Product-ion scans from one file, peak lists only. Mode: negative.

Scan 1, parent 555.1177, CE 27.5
  271.0612=100
  151.0027=66
  433.1141=45
  119.0492=31
  120.9955=23
  107.0127=15
  65.0019=10
  272.0652=10
  125.0235=7
  434.1149=7
  83.0127=6
  169.0133=6
  93.0335=6
  165.0185=5
  177.0187=4
  145.0283=4
  227.0710=3
  313.0571=3

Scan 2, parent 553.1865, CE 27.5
  297.1129=100
  255.0659=83
  167.0704=26
  209.0811=15
  253.1230=13
  125.0232=12
  151.0026=12
  57.0332=10
  171.0442=9
  167.0340=9
  298.1164=9
  211.0757=8
  193.0500=8
  99.0803=7
  83.0125=7
  256.0693=7
  149.0598=6
  79.0175=6
  123.0440=6
  107.0125=5
  553.1864=5
  65.0019=5
  165.0914=4
  183.0805=4

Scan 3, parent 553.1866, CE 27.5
  297.1131=100
  255.0660=93
  167.0704=36
  553.1876=16
  211.0761=14
  125.0233=13
  151.0028=12
  171.0443=11
  253.1231=11
  99.0804=10
  193.0499=10
  209.0808=9
  447.2751=8
  298.1161=8
  57.0332=7
  256.0693=7
  149.0595=7
  79.0176=6
  65.0018=6
  167.0345=5
  83.0124=5
  107.0127=5
  145.0649=4
  283.0984=4
  183.0809=3

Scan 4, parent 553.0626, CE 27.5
  177.0185=100
  401.0510=62
  217.0137=61
  357.0613=56
  189.0186=51
  161.0235=32
  133.0286=14
  109.0286=12
  125.0232=11
  139.0392=9
  231.0287=8
  178.0222=7
  383.0411=6
  402.0545=6
  216.0054=5
  358.0641=5
  219.0292=5
  89.0385=5
  233.0091=5
  221.0084=4
  321.0397=4
  169.0139=4
  190.0245=4
  339.0505=4
  105.0334=3
  203.0337=3
  233.0442=3

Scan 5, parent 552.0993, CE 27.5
  552.0997=100
  372.0351=53
  534.0863=53
  331.0095=49
  354.0247=47
  166.9974=46
  193.0136=35
  424.0863=33
  139.0027=31
  202.0136=28
  287.0190=27
  525.0872=27
  123.0077=27
  125.0234=26
  178.9972=25
  192.0050=25
  177.0177=25
  387.0551=24
  164.0103=24
  151.0030=24
  332.0169=23
  303.0149=22
  410.0721=21
  371.0614=20
  111.0074=18
  426.0663=18
  153.0180=18
  165.0181=18
  221.0086=17
  328.0445=17
  243.0292=17
  99.0074=17
  310.0359=17
  205.0136=16
  230.0081=16
  494.0699=16

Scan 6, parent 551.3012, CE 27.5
  183.0655=100
  168.0419=38
  445.2593=14
  145.0286=11
  279.1967=8
  184.0688=4
  119.0491=3

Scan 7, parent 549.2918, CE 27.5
  489.2704=100
  101.0231=36
  71.0125=35
  59.0126=29
  490.2755=20
  85.0282=17
  357.2274=16
  73.0282=16
  517.1442=15
  113.0232=14
  61.9869=13
  125.0231=11
  89.0230=11
  287.1031=10
  99.0076=9
  83.0126=9
  161.0440=8
  489.2021=8
  57.0331=5
  406.1943=5
  358.2357=5
  518.1483=5
  417.2861=5
  113.9444=4
  150.8556=4
  337.0822=4
  250.2121=4

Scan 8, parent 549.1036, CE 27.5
  121.0284=100
  165.0184=51
  549.1038=24
  122.0317=4

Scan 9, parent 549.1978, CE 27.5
  387.1453=100
  181.0499=47
  151.0391=42
  166.0264=42
  136.0157=31
  151.0029=15
  388.1479=13
  357.0976=13
  71.0125=12
  59.0125=9
  125.0234=7
  372.1212=7
  89.0231=7
  121.0282=6
  137.0229=6
  207.0293=6
  191.0339=5
  190.0265=5
  101.0232=5
  176.0105=4
  369.0972=4
  179.0701=4
  61.9870=4
  113.0233=4
  85.0282=4
  123.0075=3

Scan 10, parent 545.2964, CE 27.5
  309.2068=100
  197.1174=96
  253.0924=53
  291.1963=26
  111.0803=22
  59.0124=14
  101.0231=12
  310.2102=11
  71.0124=11
  211.1332=10
  89.0231=10
  169.1224=9
  161.0447=7
  199.1331=6
  198.1205=6
  113.0231=5
  263.2009=5
  265.1807=4
  292.1993=4
  300.0272=3

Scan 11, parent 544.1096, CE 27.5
  61.9870=100
  125.0234=8
  161.0236=3

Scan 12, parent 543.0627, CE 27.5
  139.0026=100
  151.0028=98
  275.0195=96
  111.0079=80
  154.9976=76
  319.0094=73
  125.0234=71
  69.9484=70
  178.9977=68
  247.0244=67
  219.0286=66
  245.0084=65
  177.0187=64
  193.0132=62
  123.0082=58
  153.0180=58
  291.0140=56
  69.9443=56
  191.0339=53
  194.9931=53
  217.0135=48
  161.0233=47
  65.0020=46
  99.0077=46
  149.0238=45
  166.9979=42
  127.0026=42
  229.0133=41
  175.0382=40
  141.0181=39
  83.0127=39
  165.0189=39
  133.0290=39
  95.0126=37
  145.0284=37
  189.0175=37

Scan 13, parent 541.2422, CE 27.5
  541.2419=100
  59.0125=69
  505.2649=55
  149.0447=40
  89.0230=38
  71.0123=26
  69.8967=23
  101.0231=18
  125.0232=14
  481.2295=13
  99.0076=10
  85.0284=9
  479.0842=8
  506.2695=8
  131.0340=8
  73.0284=7
  169.0128=7
  113.0230=7
  191.0569=7
  251.0757=6
  516.1442=6
  203.2029=6
  190.0122=5
  119.0341=5
  165.8704=5
  180.9070=5

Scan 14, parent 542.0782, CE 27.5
  151.0026=100
  194.0085=98
  319.0095=71
  479.0834=70
  125.0233=68
  178.9978=67
  166.9975=65
  123.0075=64
  139.0024=63
  316.0228=56
  111.0077=55
  219.0287=55
  275.0203=52
  195.0117=49
  141.0184=47
  193.0137=46
  154.9977=45
  291.0139=44
  359.0620=43
  217.0141=40
  205.0138=39
  247.0234=39
  161.0247=35
  225.0036=34
  189.0179=32
  245.0089=31
  271.0240=31
  163.0026=30
  149.0234=30
  173.0237=30
  287.0201=29
  263.0197=29
  196.0143=29
  273.0056=29
  300.9984=28
  133.0276=28

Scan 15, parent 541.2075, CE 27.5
  125.0234=100
  191.1435=45
  161.0235=36
  253.1442=26
  305.0668=24
  57.0332=13
  287.0557=10
  137.0235=8
  269.0442=6
  83.0126=5
  95.0492=5
  165.0178=5
  177.0548=5
  167.0339=4
  105.0334=4
  137.0596=4
  139.0389=4
  179.0338=4
  61.9869=4
  109.0285=4
  126.0266=3
  219.0656=3

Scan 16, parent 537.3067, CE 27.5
  59.0125=100
  171.1017=10
  477.2862=9
  459.2760=9
  537.3036=8
  249.1482=3

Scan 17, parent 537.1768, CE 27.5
  125.0234=100
  161.0235=46
  57.0332=15
  287.0560=8
  137.0234=7
  305.0663=6
  105.0335=5
  269.0453=5
  83.0126=4
  126.0267=4
  177.0549=3

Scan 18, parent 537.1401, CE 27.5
  169.0134=100
  125.0234=54
  385.1292=10
  205.0864=10
  161.0235=6
  193.0137=4
  170.0167=4

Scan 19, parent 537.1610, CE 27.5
  137.0233=100
  93.0333=39
  138.0267=3

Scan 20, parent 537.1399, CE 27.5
  169.0133=100
  125.0234=59
  205.0864=11
  385.1290=9
  161.0234=7
  170.0167=5
  193.0135=4
  161.0964=3

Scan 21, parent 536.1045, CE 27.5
  536.1055=100
  178.9982=55
  166.9976=44
  518.0924=42
  193.0134=41
  287.0191=35
  123.0078=34
  331.0095=33
  177.0183=32
  372.0352=32
  509.0948=28
  125.0234=28
  192.0053=28
  99.0072=27
  164.0100=27
  151.0026=27
  202.0137=26
  165.0183=26
  354.0249=25
  230.0094=24
  137.0232=24
  316.0224=23
  162.0188=23
  355.0663=22
  163.0024=22
  410.0735=21
  153.0182=20
  109.0283=20
  134.0237=20
  310.0366=19
  139.0025=19
  303.0132=18
  215.0349=18
  203.0335=17
  394.0777=17
  178.0132=17

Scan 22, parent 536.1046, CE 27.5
  536.1036=100
  193.0135=62
  166.9978=52
  164.0107=52
  123.0077=51
  372.0346=50
  125.0232=47
  331.0090=46
  178.9979=45
  287.0186=44
  354.0252=41
  202.0138=38
  151.0029=38
  139.0029=38
  394.0783=37
  177.0184=37
  518.0952=36
  246.0023=35
  99.0076=34
  153.0184=32
  410.0718=32
  310.0362=32
  235.0249=32
  137.0234=31
  192.0062=29
  163.0026=29
  165.0188=29
  162.0188=28
  230.0079=27
  332.0174=26
  194.9924=26
  303.0149=25
  355.0656=24
  259.0247=24
  383.0609=23
  190.9976=22

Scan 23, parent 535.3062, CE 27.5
  429.2643=100
  167.0705=94
  535.3062=60
  385.2747=22
  123.0805=18
  430.2678=16
  99.0803=16
  168.0737=4
  386.2770=4
  149.0599=4
  57.0332=3
  193.0498=3

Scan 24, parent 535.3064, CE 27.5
  429.2641=100
  167.0705=90
  535.3062=62
  385.2746=24
  99.0803=15
  123.0804=15
  430.2677=14
  168.0740=4
  386.2772=4
  149.0597=3

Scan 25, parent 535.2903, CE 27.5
  535.2915=100
  175.0392=45
  133.0285=38
  461.2542=31
  134.0364=23
  160.0157=22
  161.0235=15
  193.0502=13
  137.0236=8
  285.2070=7
  443.2420=7
  135.0444=7
  517.2930=7
  105.0336=6
  179.0341=6
  178.0267=6
  149.0597=5
  462.2579=5
  167.0703=5
  132.0205=4
  429.2219=4
  177.0183=4
  145.0288=3
  147.0441=3
  59.0124=2
  139.0389=2
  176.0422=2
  447.2400=2
  119.0490=2
  121.0286=2
  161.0595=2
  267.1951=2
  179.0701=2
  267.1023=2
  95.0490=1
  520.2677=1

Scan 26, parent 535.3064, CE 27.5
  429.2644=100
  535.3064=62
  167.0705=49
  385.2747=26
  517.2958=17
  430.2680=15
  123.0805=14
  319.1913=11
  99.0804=10
  361.2022=4
  386.2792=4
  193.0499=3
  149.0598=3

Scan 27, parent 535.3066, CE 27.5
  429.2643=100
  535.3063=49
  167.0705=48
  385.2749=19
  123.0804=18
  430.2680=15
  99.0804=9
  193.0500=3

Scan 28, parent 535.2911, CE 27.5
  535.2913=100
  175.0393=48
  133.0285=40
  461.2546=30
  134.0365=26
  160.0157=25
  161.0236=16
  193.0499=15
  443.2439=8
  105.0335=7
  135.0446=7
  137.0235=7
  285.2071=7
  178.0266=6
  462.2576=5
  179.0339=5
  132.0206=5
  149.0600=4
  177.0185=4
  429.2284=4
  517.2879=4
  147.0438=3
  176.0430=3
  139.0390=2
  95.0491=2
  520.2680=2
  161.0596=2
  447.2393=2
  267.1966=2
  359.1862=2
  59.0125=2
  150.0311=1
  444.2482=1

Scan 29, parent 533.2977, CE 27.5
  533.2960=100
  401.2541=64
  71.0125=60
  302.0329=53
  101.0232=48
  301.0305=41
  59.0125=40
  300.0271=37
  273.0301=27
  85.0282=25
  89.0231=25
  73.0281=24
  272.0281=20
  271.0246=20
  113.0232=19
  161.0446=14
  83.0125=12
  255.0296=12
  99.0076=12
  257.0353=9
  256.0321=8
  125.0232=7
  402.2566=6
  149.0445=6
  303.0366=5
  61.9871=5
  87.0073=5
  55.0174=5
  95.0124=5
  244.0328=5
  131.0341=4
  491.1051=4
  111.0074=4
  233.0655=4
  245.0349=4
  143.0340=4

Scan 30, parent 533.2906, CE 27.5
  427.2485=100
  533.2903=36
  383.2590=22
  190.0992=22
  428.2522=16
  175.0756=15
  206.0579=11
  179.0707=10
  149.0598=9
  191.0340=8
  180.0785=7
  135.0806=6
  257.1543=5
  164.0833=5
  165.0550=4
  297.1128=4
  384.2622=4
  167.0710=4
  207.0644=3
  223.0607=3

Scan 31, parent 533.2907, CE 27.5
  427.2484=100
  533.2905=41
  383.2590=25
  190.0992=18
  206.0577=17
  175.0756=16
  428.2518=15
  191.0338=9
  179.0704=9
  180.0783=7
  149.0599=6
  257.1549=6
  167.0705=6
  135.0807=5
  384.2632=5
  192.0419=4
  59.0124=4
  164.0829=4
  313.2179=4

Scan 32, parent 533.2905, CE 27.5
  427.2485=100
  533.2906=41
  383.2589=22
  190.0992=21
  428.2521=16
  175.0755=14
  206.0578=10
  179.0705=9
  149.0598=8
  191.0341=8
  135.0806=6
  180.0785=6
  164.0830=5
  192.0421=5
  257.1541=5
  297.1135=4
  384.2625=4
  165.0545=4

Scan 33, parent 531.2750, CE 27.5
  531.2748=100
  55.0176=34
  239.1075=11
  99.0074=3
  268.0741=2
  283.0976=2
  59.0123=1
  240.1089=1

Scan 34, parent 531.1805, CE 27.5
  253.0502=100
  209.0600=16
  167.0493=9
  225.0551=8
  254.0536=8
  271.0610=7
  208.0522=5
  227.0709=5
  180.0573=4
  181.0651=4
  125.0234=4
  143.0493=3
  197.0598=3

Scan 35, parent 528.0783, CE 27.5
  125.0234=100
  169.0133=79
  137.0233=34
  111.0076=34
  178.0138=33
  139.0027=30
  153.0180=27
  166.9975=27
  180.0295=19
  164.0342=18
  376.0666=18
  177.0178=16
  123.0074=15
  181.0136=15
  358.0580=14
  165.0183=14
  182.9918=13
  371.4005=13
  191.0345=13
  151.0392=12
  127.0030=11
  124.1158=11
  208.0253=11
  150.0179=11
  62.0733=10
  175.0380=10

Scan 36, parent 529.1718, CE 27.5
  125.0234=100
  161.0236=42
  269.0454=14
  57.0332=13
  287.0561=13
  241.1077=13
  197.1177=9
  137.0235=8
  59.0125=7
  305.0663=6
  105.0334=5
  529.1713=5
  391.1397=4
  177.0547=4
  167.0342=4
  83.0126=3

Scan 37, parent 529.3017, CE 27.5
  529.3020=100
  279.2329=82
  113.0234=35
  85.0283=27
  71.0125=22
  75.0075=21
  59.0125=15
  99.0076=12
  249.0612=10
  255.2331=9
  267.0724=9
  87.0076=9
  280.2368=8
  95.0127=7
  89.0233=7
  72.9919=6
  480.3100=6
  175.0240=5
  103.0029=4
  205.0711=3
  57.0331=3
  511.2892=3
  129.0181=3

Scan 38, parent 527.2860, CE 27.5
  527.2859=100
  277.2171=69
  113.0233=42
  85.0282=30
  71.0125=24
  75.0074=22
  59.0125=19
  99.0074=13
  267.0719=10
  87.0075=10
  249.0610=9
  72.9917=7
  95.0126=7
  278.2203=6
  175.0238=6
  89.0230=6
  117.0183=4
  103.0024=4
  205.0703=3
  509.2756=3
  57.0333=3
  129.0180=2

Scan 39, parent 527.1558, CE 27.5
  125.0233=100
  161.0235=40
  239.0920=22
  305.0666=17
  57.0332=15
  287.0560=14
  137.0233=14
  179.0706=10
  269.0453=10
  59.0125=8
  83.0126=5
  105.0333=5
  177.0548=4
  219.0654=4
  165.0186=4
  167.0340=4
  126.0268=4

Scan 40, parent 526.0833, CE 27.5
  463.0878=100
  316.0221=74
  271.0244=36
  287.0194=19
  317.0287=18
  464.0895=16
  151.0025=8
  178.9975=7
  270.0167=6
  214.0266=5
  242.0212=5
  243.0278=4
  259.0241=3

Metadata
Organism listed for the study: Morella rubra
MS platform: Q Exactive
Data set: Reference metabolome of Morella rubra, several tissues, redundant spectra removed
